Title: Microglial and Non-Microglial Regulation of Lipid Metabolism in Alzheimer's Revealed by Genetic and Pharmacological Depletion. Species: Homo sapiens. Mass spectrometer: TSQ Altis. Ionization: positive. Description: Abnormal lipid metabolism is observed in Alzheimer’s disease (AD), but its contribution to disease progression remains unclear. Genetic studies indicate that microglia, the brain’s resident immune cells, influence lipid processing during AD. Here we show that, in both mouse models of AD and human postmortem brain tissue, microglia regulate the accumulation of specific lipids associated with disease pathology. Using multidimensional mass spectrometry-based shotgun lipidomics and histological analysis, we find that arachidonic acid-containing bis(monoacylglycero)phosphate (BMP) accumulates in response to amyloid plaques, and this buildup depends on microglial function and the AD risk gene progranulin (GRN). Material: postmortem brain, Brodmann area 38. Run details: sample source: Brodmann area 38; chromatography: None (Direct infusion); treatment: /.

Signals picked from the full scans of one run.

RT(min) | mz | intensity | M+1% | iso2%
0.53 | 943.8 | 4.6e5 | - | -
0.53 | 942.8 | 4.5e5 | - | -
0.53 | 751.9 | 4.2e5 | - | -
0.53 | 672.8 | 3.3e5 | - | -
0.53 | 749.3 | 2.8e5 | - | -
0.53 | 869.1 | 2.6e5 | - | -
0.53 | 717.9 | 2.5e5 | - | -
0.55 | 575.2 | 6.3e5 | - | -
0.55 | 724.8 | 4.8e5 | - | -
0.55 | 754.8 | 4.3e5 | - | -
0.55 | 993.6 | 3.1e5 | - | -
0.55 | 941.9 | 3.0e5 | - | -
0.55 | 720.2 | 3.0e5 | - | -
0.55 | 637.7 | 2.6e5 | - | -
0.55 | 913.0 | 2.6e5 | - | -
0.55 | 996.8 | 2.6e5 | - | -
0.55 | 924.2 | 2.5e5 | 80 | -
0.57 | 721.5 | 4.1e5 | - | -
0.57 | 874.3 | 2.9e5 | - | -
0.57 | 987.3 | 2.9e5 | - | -
0.57 | 921.7 | 2.6e5 | - | -
0.57 | 959.6 | 2.6e5 | - | -
0.58 | 849.8 | 9.3e5 | - | -
0.58 | 728.7 | 3.1e5 | - | -
0.58 | 962.9 | 2.8e5 | - | -
0.58 | 911.0 | 2.8e5 | - | -
0.58 | 907.7 | 2.6e5 | - | -
0.58 | 964.5 | 2.5e5 | - | -
0.58 | 983.9 | 2.5e5 | - | -
0.60 | 830.3 | 4.5e5 | - | -
0.60 | 829.5 | 3.4e5 | - | -
0.60 | 994.6 | 3.2e5 | - | -
0.60 | 591.9 | 3.1e5 | - | -
0.60 | 872.0 | 2.7e5 | - | -
0.60 | 981.1 | 2.6e5 | - | -
0.62 | 922.0 | 3.4e5 | - | -
0.62 | 745.3 | 3.2e5 | - | -
0.62 | 873.0 | 2.5e5 | - | -
0.62 | 687.4 | 2.5e5 | - | -
0.63 | 726.6 | 5.1e5 | - | -
